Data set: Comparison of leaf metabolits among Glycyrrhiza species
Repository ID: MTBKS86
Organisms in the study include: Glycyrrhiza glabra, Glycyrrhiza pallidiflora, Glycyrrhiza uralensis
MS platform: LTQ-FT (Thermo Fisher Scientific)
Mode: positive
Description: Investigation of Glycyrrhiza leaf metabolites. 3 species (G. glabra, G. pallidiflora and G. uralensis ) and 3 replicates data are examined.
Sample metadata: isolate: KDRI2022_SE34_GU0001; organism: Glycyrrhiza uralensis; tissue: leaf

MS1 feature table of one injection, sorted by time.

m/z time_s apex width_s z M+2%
463.212 2512 3.0e4 12 - -
432.238 2512 2.1e4 9 - -
480.239 2512 2.0e4 9 - -
772.409 2512 1.9e4 9 1 -
378.025 2514 1.9e4 22 - -
374.196 2515 4.3e4 6 1 -
688.393 2515 4.0e4 11 - -
653.354 2515 2.3e4 10 - -
1084.573 2515 1.7e4 9 - -
374.197 2517 5.1e4 11 1 -
1067.546 2517 3.6e4 9 1 -
357.170 2517 2.2e4 9 - -
551.411 2517 1.9e4 11 - -
795.400 2518 5.2e4 8 1 -
379.180 2518 4.0e4 10 1 -
379.196 2518 3.4e4 11 - -
593.267 2518 2.4e4 15 - -
594.256 2518 2.0e4 96 - -
719.403 2518 1.5e4 21 - -
380.194 2519 8.6e4 10 1 -
790.417 2519 6.4e4 10 1 -
795.372 2519 6.1e4 10 1 11
308.002 2519 5.4e4 11 - -
790.445 2519 5.3e4 10 1 -
879.511 2519 4.9e4 27 1 -
737.413 2519 4.4e4 10 1 -
583.313 2519 4.3e4 10 - -
755.424 2519 4.3e4 12 1 -
874.556 2519 3.3e4 26 - -
773.433 2519 1.7e4 12 1 -
385.128 2522 2.5e4 10 - -
1039.522 2522 1.5e4 10 - -
1061.532 2524 1.9e4 14 - -
1040.054 2524 1.7e4 8 - -
353.269 2526 9.1e4 8 - -
308.001 2526 7.3e4 19 1 -
515.323 2526 6.7e4 10 - -
497.312 2526 6.7e4 10 1 -
1353.748 2526 3.2e4 8 - -
1285.653 2526 2.0e4 10 - -
1149.103 2526 1.6e4 12 - -
385.129 2528 9.6e4 10 1 -
699.324 2528 7.8e4 12 1 -
1075.588 2528 7.5e4 10 1 25
1370.775 2528 7.0e4 10 1 -
1375.731 2528 6.5e4 10 1 32
415.212 2528 3.5e4 12 - -
343.154 2528 2.9e4 6 - -
696.350 2528 2.6e4 8 - -
564.297 2528 2.1e4 10 - -
349.681 2528 2.1e4 8 - -
347.203 2528 2.1e4 10 - -
678.368 2528 1.7e4 10 - -
659.380 2528 1.6e4 8 - -
381.206 2530 6.2e4 6 1 -
1125.688 2530 4.2e4 60 1 -
1118.727 2530 2.7e4 58 - -
275.092 2530 2.3e4 23 - -
1097.568 2530 1.6e4 10 - -
866.565 2530 1.5e4 19 - -
822.487 2532 4.6e4 12 1 -
827.442 2532 3.9e4 15 1 -
639.339 2532 1.6e4 26 - -
325.144 2534 3.1e4 7 - -
376.028 2534 2.4e4 58 - -
1007.493 2535 2.2e4 21 1 -
991.488 2535 2.1e4 10 - -
399.206 2537 4.8e4 19 - -
463.212 2538 5.1e4 9 1 -
480.239 2538 4.2e4 9 - -
895.505 2540 8.0e4 19 1 12
890.550 2541 8.6e4 18 1 13
806.411 2541 5.2e4 10 1 -
806.439 2541 4.8e4 10 1 -
617.318 2541 4.3e4 10 - -
811.394 2541 4.3e4 12 1 -
811.365 2541 4.1e4 12 1 -
771.418 2541 2.4e4 12 1 -
540.613 2541 2.3e4 40 - -
599.307 2541 2.2e4 10 - -
593.266 2541 1.6e4 9 - -
379.190 2543 4.5e4 8 - -
753.407 2543 1.7e4 12 1 -
531.293 2543 1.5e4 9 - -
404.207 2545 3.3e4 9 - -
753.329 2545 2.6e4 14 - -
409.163 2545 2.6e4 9 - -
948.519 2545 2.5e4 10 1 -
953.474 2545 2.4e4 10 1 -
387.181 2545 2.2e4 9 - -
491.301 2545 2.0e4 10 - -
323.128 2547 2.1e4 8 - -
599.410 2549 9.3e4 10 1 -
380.194 2549 8.7e4 8 - -
959.464 2549 5.8e4 12 - -
379.181 2549 3.3e4 10 1 -
540.948 2549 2.0e4 32 - -
938.463 2549 1.8e4 10 - -
376.028 2550 2.3e4 17 - -
699.358 2551 7.1e4 10 1 -
694.402 2551 6.9e4 8 1 -
377.042 2551 3.3e4 22 - -
677.376 2551 2.7e4 8 - -
271.188 2551 2.4e4 12 - -
308.001 2553 6.6e4 28 1 89
960.467 2553 3.2e4 10 - -
380.033 2554 5.9e4 9 1 -
416.243 2554 5.1e4 7 - -
357.141 2555 6.2e4 7 - -
301.071 2555 2.1e4 11 - -
399.206 2557 3.1e4 8 - -
397.201 2557 3.1e4 31 - -
400.221 2559 8.7e4 8 - -
315.159 2559 7.1e4 4 - -
399.212 2559 5.2e4 7 - -
378.030 2559 2.5e4 12 - -
609.272 2559 2.1e4 8 - -
380.036 2562 3.0e4 9 - -
975.523 2563 6.3e4 9 2 -
787.422 2563 4.7e4 9 1 -
593.305 2563 3.2e4 9 - -
782.450 2563 2.9e4 11 1 -
257.081 2563 2.9e4 11 - -
1170.644 2563 2.6e4 9 - -
451.286 2563 2.5e4 11 - -
259.092 2564 7.1e4 5 - -
1147.657 2564 6.7e4 7 1 26
260.100 2564 6.3e4 4 - -
328.162 2564 6.0e4 9 - -
784.413 2564 4.5e4 12 2 -
1167.133 2564 3.3e4 8 - -
782.421 2564 2.3e4 5 1 -
593.806 2567 1.6e4 14 - -
381.206 2568 4.7e4 14 - -
763.423 2568 2.4e4 7 - -
400.220 2570 6.9e4 9 - -
313.144 2570 3.5e4 16 - -
372.121 2570 2.5e4 11 - -
309.998 2571 6.4e4 8 - -
308.001 2572 6.8e4 9 - -
416.244 2572 6.3e4 12 - -
777.405 2572 3.8e4 13 1 -
249.206 2572 2.8e4 12 - -
1102.702 2572 2.4e4 56 - -
772.449 2572 1.8e4 11 - -
769.324 2572 1.7e4 8 - -
325.144 2578 3.1e4 13 - -
376.028 2578 1.7e4 14 - -
774.465 2578 1.6e4 8 - -
611.288 2578 1.5e4 33 - -
739.389 2578 1.5e4 8 - -
377.042 2579 2.8e4 24 - -
779.420 2579 2.6e4 11 - -
795.415 2580 2.8e4 13 1 -
206.045 2583 1.8e4 9 - -
425.196 2583 1.6e4 9 - -
732.235 2583 1.5e4 8 2 -
285.076 2584 3.2e4 12 - -
937.483 2584 1.9e4 8 - -
356.119 2586 4.9e4 17 - -
609.293 2588 2.0e4 24 - -
312.135 2589 5.1e4 7 - -
665.351 2589 4.8e4 9 1 -
793.399 2589 4.1e4 11 1 -
788.444 2589 3.3e4 5 - -
311.995 2589 3.1e4 14 - -
342.137 2589 2.6e4 12 - -
327.159 2592 9.0e4 5 - -
327.159 2595 8.9e4 11 - -
299.049 2595 4.5e4 9 - -
397.201 2595 1.7e4 24 - -
300.058 2596 6.3e4 11 - -
372.112 2596 2.5e4 12 - -
308.001 2597 5.4e4 14 - -
367.227 2601 3.5e4 5 - -
377.042 2601 2.7e4 8 - -
763.412 2601 1.7e4 18 - -
1093.540 2603 4.0e4 12 1 24
758.471 2604 9.3e4 8 1 -
371.118 2604 6.4e4 7 - -
705.423 2604 3.8e4 12 1 -
1039.548 2604 2.0e4 14 1 -
458.255 2604 1.7e4 11 - -
381.207 2605 5.9e4 8 - -
543.369 2605 4.1e4 11 1 -
767.308 2605 2.7e4 18 1 -
723.433 2605 2.6e4 11 1 -
1034.594 2605 1.8e4 7 - -
1109.539 2605 1.6e4 5 1 -
753.329 2607 5.1e4 26 1 -
529.278 2607 2.5e4 15 1 -
1050.588 2607 2.1e4 18 1 -
609.256 2608 1.9e4 15 - -
1107.556 2608 1.5e4 6 - -
701.373 2610 2.4e4 11 - -
363.196 2610 1.8e4 11 - -
235.177 2610 1.8e4 19 1 -
479.280 2611 7.6e4 10 1 -
309.999 2611 4.3e4 7 1 -
376.028 2611 1.9e4 31 - -
501.262 2611 1.9e4 9 - -
696.418 2613 2.3e4 11 - -
496.306 2613 1.9e4 9 - -
810.417 2614 9.4e4 21 2 -
380.033 2614 6.2e4 15 - -
721.417 2614 5.7e4 15 1 -
774.450 2614 4.6e4 14 1 -
739.428 2614 4.4e4 14 1 -
774.424 2614 3.8e4 14 1 -
540.613 2614 2.4e4 14 3 -
1118.727 2614 2.0e4 18 1 -
609.294 2614 1.9e4 18 1 -
308.001 2615 6.2e4 25 1 93
779.380 2615 4.4e4 15 1 -
749.409 2615 2.4e4 7 - -
703.406 2615 2.1e4 15 - -
772.449 2615 1.6e4 8 - -
863.515 2617 6.3e4 11 1 -
341.130 2617 6.0e4 7 1 -
858.559 2617 4.2e4 11 1 -
777.405 2617 3.2e4 11 1 -
677.352 2617 2.8e4 11 1 -
559.364 2617 1.9e4 8 - -
790.496 2617 1.8e4 10 1 -
779.406 2618 5.7e4 17 1 -
795.452 2618 3.9e4 10 1 -
781.324 2618 3.7e4 10 1 -
874.554 2618 2.6e4 7 - -
863.497 2618 2.4e4 5 - -
810.401 2618 2.2e4 26 2 -
863.464 2618 1.5e4 7 - -
790.460 2619 5.6e4 8 1 -
993.403 2619 5.1e4 17 1 -
377.042 2619 2.8e4 5 - -
1123.550 2621 5.7e4 7 1 29
788.727 2622 1.6e4 11 - -
769.252 2625 4.6e4 12 1 -
314.042 2625 1.9e4 8 - -
386.114 2625 1.5e4 13 - -
387.136 2626 8.9e4 15 - -
329.058 2626 7.1e4 17 1 -
329.069 2626 6.2e4 11 - -
387.133 2626 5.2e4 16 - -
1153.375 2626 3.9e4 11 1 -
377.042 2626 2.1e4 8 - -
791.217 2626 2.0e4 15 - -
788.225 2627 2.0e4 12 1 -
791.190 2627 1.5e4 13 - -
1139.547 2629 4.2e4 13 1 24
235.181 2630 9.3e4 21 1 -
795.417 2630 8.0e4 9 1 -
309.998 2630 5.4e4 9 - -
879.512 2630 3.3e4 9 1 -
811.449 2630 2.0e4 8 - -
314.043 2630 1.6e4 8 - -
689.353 2631 8.9e4 7 1 -
649.360 2631 3.3e4 7 1 -
259.096 2631 2.5e4 8 - -
381.206 2631 2.5e4 21 - -
684.397 2631 2.5e4 9 - -
937.481 2631 2.2e4 5 - -
271.097 2634 3.1e4 5 - -
313.144 2637 4.8e4 9 1 -
765.439 2637 4.6e4 11 - -
784.914 2637 2.7e4 13 2 -
451.284 2637 2.3e4 5 - -
787.419 2637 2.3e4 9 1 -
259.092 2637 1.7e4 10 - -
257.081 2638 4.5e4 9 - -
271.097 2638 4.1e4 5 - -
1169.635 2638 2.8e4 13 1 -
1164.678 2638 2.2e4 12 - -
782.423 2639 2.0e4 9 - -
782.449 2639 2.0e4 10 1 -
753.328 2642 6.2e4 13 1 -
761.409 2642 3.7e4 9 - -
371.113 2642 2.8e4 21 - -
781.324 2642 2.7e4 25 1 -
784.411 2642 2.3e4 23 1 -
768.312 2642 1.9e4 18 - -
756.454 2643 1.5e4 7 - -
377.042 2644 2.3e4 9 - -
767.307 2646 3.4e4 13 - -
608.322 2646 2.5e4 5 - -
812.439 2646 1.7e4 13 - -
355.118 2646 1.7e4 14 - -
890.551 2646 1.7e4 9 - -
895.505 2647 3.0e4 10 1 -
751.313 2647 2.5e4 9 - -
737.335 2647 2.3e4 15 - -
861.500 2647 1.9e4 10 1 -
309.998 2648 5.1e4 17 - -
777.405 2648 3.0e4 11 1 -
479.279 2648 2.3e4 6 - -
609.256 2648 1.8e4 13 - -
991.498 2648 1.5e4 10 - -
782.450 2652 2.0e4 18 1 -
400.249 2652 1.6e4 13 - -
383.204 2653 4.1e4 9 - -
787.421 2653 3.8e4 18 1 -
384.207 2653 1.9e4 8 - -
975.521 2653 1.6e4 30 2 -
784.472 2653 1.6e4 17 - -
315.159 2655 6.4e4 13 - -
385.222 2655 1.6e4 13 - -
539.582 2655 1.5e4 17 - -
271.097 2657 5.1e4 11 - -
765.439 2659 5.3e4 14 1 -
259.094 2659 2.5e4 15 - -
709.376 2660 4.6e4 8 1 -
313.144 2661 5.1e4 12 1 -
271.097 2662 5.3e4 13 - -
259.092 2662 4.1e4 12 - -
315.152 2662 1.7e4 13 - -
447.212 2664 3.9e4 7 - -
328.163 2665 7.8e4 19 - -
285.076 2665 3.2e4 9 - -
311.165 2665 2.2e4 18 - -
341.130 2665 2.0e4 8 - -
463.189 2666 1.9e4 13 - -
807.452 2668 2.6e4 8 - -
221.129 2668 1.6e4 4 - -
225.644 2669 5.9e4 7 - -
871.424 2669 5.5e4 10 1 17
383.205 2669 5.0e4 5 - -
395.222 2669 4.8e4 7 1 -
443.258 2669 4.8e4 5 - -
866.470 2669 4.5e4 7 1 -
221.130 2669 4.3e4 7 - -
443.250 2669 3.1e4 7 - -
824.478 2669 2.8e4 11 - -
327.154 2669 2.6e4 17 1 -
313.108 2669 2.2e4 7 - -
800.268 2669 2.0e4 8 - -
225.643 2669 1.9e4 10 - -
297.076 2669 1.7e4 9 - -
802.263 2669 1.6e4 7 - -
371.113 2669 1.5e4 20 - -
763.426 2671 4.6e4 15 - -
758.471 2671 2.4e4 13 1 -
301.107 2671 1.9e4 11 - -
235.181 2672 8.8e4 6 - -
451.271 2672 8.1e4 11 1 -
442.245 2672 4.8e4 11 - -
381.206 2672 4.2e4 19 1 -
871.389 2672 4.0e4 11 1 -
866.435 2672 2.8e4 10 1 -
796.445 2673 8.1e4 10 1 -
801.400 2673 3.8e4 13 1 -
1033.510 2673 2.7e4 10 1 -
779.404 2673 2.6e4 15 1 -
779.378 2673 2.3e4 9 1 -
796.429 2673 2.2e4 9 - -
707.399 2673 1.8e4 10 - -
370.173 2673 1.8e4 11 - -
795.413 2673 1.7e4 19 - -
311.995 2673 1.6e4 11 - -
796.402 2673 1.6e4 9 1 -
308.001 2675 5.8e4 12 1 -
380.033 2675 4.8e4 13 - -
774.466 2675 4.5e4 11 1 -
761.408 2675 2.3e4 10 1 -
753.329 2675 2.0e4 21 1 -
764.429 2675 1.7e4 18 - -
1008.562 2675 1.6e4 21 - -
861.499 2676 4.2e4 20 1 -
611.288 2676 1.5e4 22 - -
339.121 2678 1.5e4 11 - -
1023.552 2680 5.5e4 20 - -
770.470 2680 4.6e4 24 1 10
767.308 2680 2.2e4 16 - -
672.417 2680 1.8e4 9 - -
792.476 2680 1.7e4 12 - -
797.431 2680 1.6e4 9 1 -
1018.597 2681 5.3e4 20 1 26
355.118 2681 2.5e4 6 - -
379.191 2681 2.2e4 12 - -
775.385 2681 2.1e4 26 - -
677.373 2681 1.8e4 12 1 -
311.995 2681 1.6e4 7 - -
1039.547 2683 4.0e4 17 1 16
1034.592 2684 5.2e4 15 1 17
283.060 2684 4.7e4 10 1 -
1024.555 2684 3.1e4 20 - -
1007.558 2684 2.3e4 23 - -
308.001 2685 5.9e4 32 - -
380.033 2685 5.1e4 34 1 -
877.494 2685 3.7e4 14 - -
355.118 2685 2.8e4 11 - -
377.042 2685 2.6e4 24 - -
1002.602 2685 1.8e4 18 1 -
399.216 2687 2.1e4 6 - -
791.379 2687 1.9e4 13 1 -
376.029 2687 1.6e4 49 - -
791.420 2688 9.3e4 11 1 9
791.405 2688 1.6e4 13 1 -
597.328 2688 1.6e4 9 - -
786.465 2690 5.8e4 15 1 -
540.613 2690 1.9e4 25 - -
399.217 2692 8.2e4 10 1 -
